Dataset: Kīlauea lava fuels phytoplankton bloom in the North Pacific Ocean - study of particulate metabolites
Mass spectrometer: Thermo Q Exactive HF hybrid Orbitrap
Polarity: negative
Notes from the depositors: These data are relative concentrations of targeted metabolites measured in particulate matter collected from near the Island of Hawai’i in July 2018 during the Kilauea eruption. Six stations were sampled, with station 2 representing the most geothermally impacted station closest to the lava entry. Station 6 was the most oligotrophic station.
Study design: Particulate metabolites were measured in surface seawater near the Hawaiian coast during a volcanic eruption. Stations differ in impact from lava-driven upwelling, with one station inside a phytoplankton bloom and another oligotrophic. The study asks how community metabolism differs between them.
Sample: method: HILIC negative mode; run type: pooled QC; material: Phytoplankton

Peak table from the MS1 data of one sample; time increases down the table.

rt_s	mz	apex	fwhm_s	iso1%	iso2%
566	222.9698	6.0e4	9	-	-
567	239.1132	5.5e4	19	-	-
567	87.0076	4.2e4	9	-	-
568	231.9043	1.3e5	18	-	-
568	172.8297	7.2e4	28	-	-
568	256.0596	6.4e4	6	-	-
569	61.0270	1.1e5	29	-	-
569	414.1637	9.0e4	14	-	-
569	190.9000	8.3e4	28	-	-
569	161.9021	5.1e4	12	-	-
569	292.0702	4.9e4	8	-	-
570	253.0931	3.2e5	13	-	-
570	60.8694	2.2e5	6	-	-
570	234.9896	7.6e4	13	-	-
571	60.9792	5.8e4	8	-	-
572	107.0353	2.4e5	9	-	-
572	109.0397	2.2e5	5	-	-
572	118.0400	6.3e4	9	-	-
572	187.8829	5.8e4	14	-	-
573	206.8456	3.4e5	27	-	-
573	136.8798	1.5e5	10	-	-
573	245.0863	1.0e5	19	-	-
573	442.9357	7.2e4	5	-	-
573	112.9982	4.9e4	11	-	-
574	60.8694	2.2e5	8	-	-
574	132.0557	1.9e5	7	-	-
574	236.9869	6.6e4	9	-	-
574	214.0804	1.3e5	13	-	-
574	101.0233	4.9e4	14	-	-
575	108.9364	1.6e5	58	-	-
575	217.0296	1.6e5	15	-	-
575	188.9029	9.9e4	17	-	-
575	152.9259	8.6e4	35	-	-
575	172.9104	5.6e4	25	-	-
575	216.8561	4.6e4	7	-	-
576	232.9012	3.3e5	21	-	-
576	190.8765	1.2e5	39	-	-
576	60.9568	1.1e5	24	-	-
576	207.8464	1.0e5	11	-	-
576	270.7596	9.3e4	13	-	-
577	204.8485	2.6e5	25	-	-
577	188.8793	2.4e5	60	-	-
577	186.8822	2.1e5	50	-	-
577	282.7711	9.1e4	13	-	-
577	338.0060	8.7e4	18	-	-
577	284.7683	8.5e4	21	-	-
577	116.9275	7.5e4	18	-	-
577	268.8783	7.2e4	17	-	-
577	334.8781	4.6e4	5	-	-
578	208.8429	2.1e5	20	-	-
578	322.7296	1.5e5	11	-	-
578	324.7264	9.0e4	9	-	-
578	268.7621	8.7e4	14	-	-
578	212.8617	6.8e4	37	-	-
578	331.0477	6.7e4	24	-	-
578	96.9534	4.4e4	8	-	-
578	94.9300	3.7e4	5	-	-
578	171.1383	3.6e4	8	-	-
579	60.9829	3.1e5	6	-	-
579	320.7323	2.4e5	12	-	-
579	318.7353	1.6e5	17	-	-
579	210.8401	9.1e4	27	-	-
579	240.7898	8.2e4	29	-	-
579	286.7655	7.7e4	11	-	-
579	122.9510	6.8e4	39	-	-
579	266.8811	6.6e4	19	-	-
579	229.0486	5.2e4	8	-	-
579	130.9562	4.6e4	8	-	-
579	304.0042	4.4e4	10	-	-
579	197.9756	4.3e4	12	-	-
580	120.9538	1.6e5	45	-	-
580	60.9569	8.7e4	29	-	-
580	209.8438	6.9e4	10	-	-
580	170.9368	6.3e4	8	-	-
581	94.9559	3.2e5	54	-	-
581	319.7362	6.6e4	15	-	-
582	290.8712	1.2e5	27	-	-
582	292.8684	1.0e5	8	-	-
582	321.7331	6.4e4	20	-	-
582	316.7382	5.6e4	7	-	-
582	323.7302	4.9e4	6	-	-
583	214.8588	9.5e4	23	-	-
583	180.0661	7.6e4	23	-	-
583	61.0044	6.4e4	4	-	-
583	259.9603	5.3e4	5	-	-
584	143.1069	7.4e4	40	-	-
584	605.5424	6.1e4	60	-	-
584	156.9958	4.9e4	7	-	-
584	155.9461	4.6e4	7	-	-
584	181.0474	1.2e5	15	-	-
584	138.0411	6.2e4	10	-	-
584	256.2366	5.2e4	11	-	-
584	101.0233	4.6e4	11	-	-
584	195.9786	4.5e4	13	-	-
584	315.9052	3.9e4	7	-	-
585	60.8695	1.9e5	9	-	-
585	311.9126	1.4e5	22	-	-
586	336.8991	2.2e5	26	-	-
586	173.0814	9.8e4	7	-	-
586	130.5030	5.9e4	12	-	-
587	287.9118	3.3e5	33	-	-
587	114.9352	3.1e5	54	-	-
587	164.8389	2.4e5	50	-	-
587	132.0558	1.5e5	9	-	-
587	166.8348	1.4e5	7	-	-
587	289.9090	1.2e5	26	-	-
587	211.9310	1.1e5	32	-	-
587	93.9596	1.1e5	55	-	-
587	145.0511	1.1e5	15	-	-
587	227.7055	1.0e5	11	-	-
587	120.0557	1.0e5	7	-	-
587	213.9407	9.4e4	6	-	-
587	214.0810	9.4e4	15	-	-
587	212.9282	9.1e4	22	-	-
587	110.9334	7.0e4	31	-	-
587	91.0290	6.8e4	7	-	-
587	73.0283	5.5e4	17	-	-
588	136.8798	2.4e5	15	-	-
588	61.0273	9.8e4	21	-	-
588	259.9210	9.1e4	28	-	-
588	252.9419	4.2e4	8	-	-
589	209.9339	3.2e5	41	-	-
589	306.8631	2.0e5	13	-	-
589	310.8573	1.8e5	20	-	-
589	312.8546	6.9e4	19	-	-
589	128.8638	6.0e4	5	-	-
590	257.9251	1.2e5	22	-	-
590	329.9231	1.0e5	31	-	-
591	270.8988	1.2e5	48	-	-
591	605.5177	5.2e4	42	-	-
592	189.8802	7.7e4	43	-	-
592	342.8391	6.0e4	7	-	-
592	82.0287	5.2e4	6	-	-
592	169.9167	5.1e4	8	-	-
594	72.9419	1.4e5	10	-	-
594	152.9951	1.2e5	10	-	-
595	136.8797	3.1e5	7	-	-
595	234.9217	2.2e5	52	-	-
595	268.9018	2.1e5	50	-	-
595	113.9228	1.9e5	25	-	-
595	257.9393	1.4e5	79	-	-
595	187.8829	6.3e4	15	-	-
595	188.0924	5.7e4	9	-	-
595	259.9363	4.3e4	6	-	-
596	308.8602	2.9e5	21	-	-
596	276.9321	1.4e5	40	-	-
596	196.8012	9.1e4	74	-	-
596	368.8485	6.9e4	16	-	-
596	396.8656	6.1e4	12	-	-
596	137.8909	5.3e4	8	-	-
596	288.9180	4.4e4	21	-	-
596	95.9566	3.6e4	10	-	-
597	293.8915	8.6e4	42	-	-
597	228.9175	7.9e4	11	-	-
597	192.8056	6.6e4	16	-	-
597	444.8644	6.4e4	16	-	-
597	337.8985	5.2e4	7	-	-
597	157.0359	7.8e4	10	-	-
597	294.8886	6.3e4	36	-	-
597	626.1315	5.4e4	45	-	-
597	154.0171	4.3e4	11	-	-
597	367.8865	4.0e4	6	-	-
598	233.9242	3.4e5	48	20	-
598	442.8674	1.1e5	31	-	-
598	424.8568	5.9e4	12	-	-
598	172.9104	5.2e4	27	-	-
598	372.8660	4.1e4	8	-	-
598	96.9534	4.0e4	17	-	-
599	310.9025	3.3e5	49	-	-
599	260.9183	4.1e4	9	-	-
600	370.8692	2.6e5	42	-	-
600	170.9962	2.0e5	40	-	-
600	366.8866	1.9e5	40	-	-
600	127.0755	1.1e5	8	-	-
600	309.8612	8.7e4	10	-	-
600	128.5152	6.9e4	28	-	-
600	137.9395	5.6e4	13	-	-
600	138.8744	3.5e4	7	-	-
601	171.0657	2.2e5	7	-	-
601	216.9341	1.7e5	20	-	-
601	290.9062	7.9e4	31	-	-
601	95.9191	3.4e4	10	-	-
602	365.8894	9.5e4	46	-	-
602	230.9145	7.2e4	11	-	-
602	227.7017	6.4e4	47	-	-
602	135.9202	4.4e4	9	-	-
602	141.0005	4.1e4	5	-	-
603	110.8980	6.3e4	19	-	-
603	79.9562	4.0e4	6	-	-
603	160.8414	3.7e4	6	-	-
604	107.0352	2.4e5	5	-	-
604	132.0557	2.2e5	5	-	-
604	118.0401	9.8e4	7	-	-
604	157.0511	8.8e4	8	-	-
604	120.0557	8.3e4	11	-	-
604	134.0350	8.0e4	7	-	-
604	250.9219	7.7e4	13	-	-
604	148.0509	7.2e4	7	-	-
606	168.9159	1.6e5	58	-	-
606	170.9130	1.4e5	65	-	-
606	127.0503	8.5e4	19	-	-
606	61.0269	5.0e4	22	-	-
606	368.8486	4.2e4	9	-	-
606	256.2365	4.1e4	8	-	-
606	84.0079	3.4e4	5	-	-
607	187.0971	2.7e5	8	-	-
607	130.5033	7.8e4	9	-	-
607	93.0334	6.2e4	14	-	-
607	101.0596	4.4e4	14	-	-
607	222.9702	4.2e4	9	-	-
609	194.8035	1.2e5	78	-	-
609	245.0434	8.5e4	22	-	-
609	138.0187	6.1e4	11	-	-
609	435.9230	4.4e4	7	-	-
609	202.8282	3.9e4	4	-	-
609	101.0233	3.6e4	6	-	-
609	342.0001	1.0e5	10	-	-
609	173.9568	7.3e4	46	-	-
609	431.9289	4.4e4	8	-	-
609	72.9919	3.9e4	11	-	-
610	159.0767	6.8e4	11	-	-
610	433.9256	5.8e4	5	-	-
610	151.0585	5.3e4	5	-	-
611	226.0721	1.0e5	8	-	-
611	115.9199	5.6e4	22	-	-
611	252.9419	5.1e4	31	-	-
611	162.8382	5.0e4	10	-	-
611	215.0326	3.9e4	9	-	-
612	311.1617	1.2e5	13	-	-
612	302.0290	9.6e4	11	-	-
612	280.0599	5.1e4	5	-	-
612	304.0263	4.7e4	7	-	-
613	138.9201	1.7e5	42	-	-
613	346.8800	1.5e5	23	-	-
613	200.0926	1.3e5	10	-	-
613	182.0817	1.2e5	8	-	-
613	167.0578	8.5e4	17	-	-
613	168.0329	7.1e4	9	-	-
613	130.9561	6.4e4	8	-	-
613	249.0576	5.3e4	14	-	-
613	245.0792	5.1e4	6	-	-
613	312.8996	4.9e4	24	-	-
613	242.1035	4.1e4	9	-	-
613	165.0186	3.6e4	8	-	-
614	371.8688	7.3e4	42	-	-
614	155.9461	3.6e4	24	-	-
615	430.8360	7.6e4	33	-	-
616	204.8251	5.7e4	32	-	-
616	355.9580	5.2e4	14	-	-
616	424.8568	4.6e4	24	-	-
616	444.8637	3.3e4	6	-	-
616	247.0408	3.2e4	6	-	-
617	116.9166	6.4e4	24	-	-
617	132.4917	3.6e4	24	-	-
618	357.9550	5.8e4	20	-	-
618	372.8663	5.5e4	27	-	-
618	157.1227	4.8e4	7	-	-
618	79.9561	3.7e4	8	-	-
619	227.7049	6.5e4	15	-	-
620	130.5035	9.3e4	8	-	-
620	128.5153	8.3e4	12	-	-
620	311.9023	7.8e4	45	-	-
620	60.8694	7.1e4	15	-	-
620	192.8056	5.8e4	46	-	-
620	142.9144	4.7e4	20	-	-
620	60.9830	7.9e4	17	-	-
620	92.0243	5.0e4	5	-	-
620	259.1304	4.5e4	8	-	-
621	137.9173	6.0e4	41	-	-
621	197.0679	4.4e4	17	-	-
622	112.9982	5.8e4	62	-	-
622	214.0812	5.0e4	14	-	-
623	111.9258	3.1e5	72	-	-
623	113.9228	2.3e5	48	-	-
623	181.0712	1.4e5	18	-	-
623	120.0556	4.7e4	7	-	-
624	115.9199	5.0e4	5	-	-
624	92.0494	2.9e4	15	-	-
625	259.9363	5.3e4	31	-	-
626	138.0188	3.9e4	25	-	-
628	250.9316	5.4e4	6	-	-
628	132.8568	4.7e4	25	-	-
629	155.0107	7.8e4	5	-	-
629	207.8463	4.5e4	11	-	-
629	140.0012	4.0e4	8	-	-
630	107.0352	2.4e5	6	-	-
630	145.0511	1.9e5	8	-	-
630	132.0557	1.4e5	6	-	-
630	109.0396	8.2e4	7	-	-
630	65.0133	7.5e4	3	-	-
630	134.0350	7.0e4	9	-	-
630	99.0077	4.4e4	8	-	-
631	287.1254	2.9e5	10	-	-
631	187.0608	1.3e5	9	-	-
631	306.8806	4.6e4	5	-	-
631	308.8780	4.5e4	8	-	-
631	323.1020	4.2e4	5	-	-
631	137.9396	4.1e4	6	-	-
631	130.9984	3.5e4	13	-	-
632	96.9210	1.2e5	57	-	-
632	135.9202	6.7e4	21	-	-
632	133.2807	3.7e4	7	-	-
633	128.5153	8.1e4	14	-	-
633	130.5035	7.6e4	16	-	-
634	695.9996	5.5e4	9	-	-
635	115.9198	3.8e4	21	-	-
636	123.9011	3.1e5	29	-	-
636	259.9211	4.4e4	20	-	-
636	130.7780	4.3e4	22	-	-
636	139.9208	4.1e4	16	-	-
636	128.7831	3.8e4	9	-	-
637	128.7551	3.3e4	12	-	-
638	167.0126	2.0e5	22	-	-
638	215.0326	1.7e5	24	-	-
638	105.0182	3.5e4	9	-	-
639	262.7844	3.2e4	5	-	-
640	197.9576	5.5e4	62	-	-
640	160.0274	4.4e4	9	-	-
640	162.8383	4.1e4	10	-	-
640	260.9186	4.0e4	5	-	-
641	72.9919	3.5e4	17	-	-
641	407.0010	3.4e4	6	-	-
642	595.4981	4.2e4	8	-	-
643	327.1203	3.1e5	9	19	-
643	198.9539	1.9e5	69	-	-
643	92.0243	5.8e4	8	-	-
644	283.1304	1.1e5	8	-	-
644	265.1198	6.5e4	6	-	-
644	127.8965	5.6e4	21	-	-
644	659.3306	4.4e4	4	-	-
644	489.4923	3.9e4	6	-	-
644	427.6542	3.9e4	7	-	-
645	130.5035	1.0e5	10	-	-
645	128.5150	9.3e4	14	-	-
645	596.4968	5.6e4	15	-	-
647	124.0143	5.5e4	6	-	-
647	262.9410	4.8e4	7	-	-
647	168.8354	4.3e4	19	-	-
647	125.8991	1.3e5	26	-	-
647	87.0076	6.1e4	58	-	-
647	260.9442	5.1e4	5	-	-
647	135.8939	4.5e4	12	-	-
647	288.1037	4.4e4	7	-	-
648	286.1066	1.2e5	9	-	-
648	168.0174	4.9e4	8	-	-
649	338.9664	2.2e5	7	17	76
649	236.1139	1.5e5	8	-	-
650	302.9899	1.6e5	8	-	-
650	398.9096	1.6e5	8	-	-
650	622.0030	7.2e4	9	-	-
650	304.9870	7.1e4	6	-	-
650	588.6596	7.0e4	7	-	-
650	108.9009	6.9e4	64	-	-
650	112.9845	6.9e4	47	-	-
650	426.9892	6.8e4	9	-	-
650	800.0088	5.3e4	8	-	-
650	838.3413	4.0e4	6	-	-
650	273.1208	3.8e4	6	-	-
651	837.0086	1.4e5	10	-	-
651	400.9068	8.8e4	5	-	-
651	840.6697	8.3e4	13	-	-
651	819.0102	6.9e4	4	-	-
651	834.6776	6.2e4	4	-	-
651	428.9864	5.8e4	8	-	-
651	332.4787	5.6e4	16	-	-
651	597.4956	5.5e4	5	-	-
651	820.3393	5.5e4	10	-	-
652	329.4832	2.2e5	15	-	-
652	839.3395	1.8e5	8	-	-
652	785.0036	1.6e5	10	-	-
652	354.9861	1.5e5	14	-	-
652	464.9869	1.4e5	12	-	-
652	409.9866	1.3e5	12	-	-
652	642.3306	1.3e5	7	-	-
652	396.9125	1.3e5	8	-	-
652	357.9821	1.0e5	10	-	-
652	783.6725	1.0e5	9	-	-
652	489.4915	8.3e4	5	-	-
652	661.3289	4.6e4	5	-	-
652	173.0814	3.8e4	7	-	-
653	301.9830	1.9e5	11	-	-
653	292.8920	1.8e5	7	-	-
653	310.9024	1.6e5	7	-	-
653	370.8690	1.2e5	6	-	-
653	730.6682	6.0e4	11	-	-
653	492.4877	5.6e4	5	-	-
654	288.9094	3.1e5	7	-	-
654	694.6676	2.3e5	12	28	92
654	498.3255	1.8e5	13	-	-
654	108.9187	1.4e5	15	-	-
654	287.9119	1.4e5	6	-	-
654	697.3309	1.3e5	8	-	-
654	250.9766	1.3e5	13	-	-
654	623.9965	1.2e5	7	-	-
654	551.9949	1.2e5	7	-	-
654	553.9906	1.2e5	7	-	-
654	91.9656	1.1e5	16	-	-
654	327.4863	1.1e5	14	-	-
654	515.9928	1.1e5	17	-	-
654	234.9215	8.7e4	11	-	-
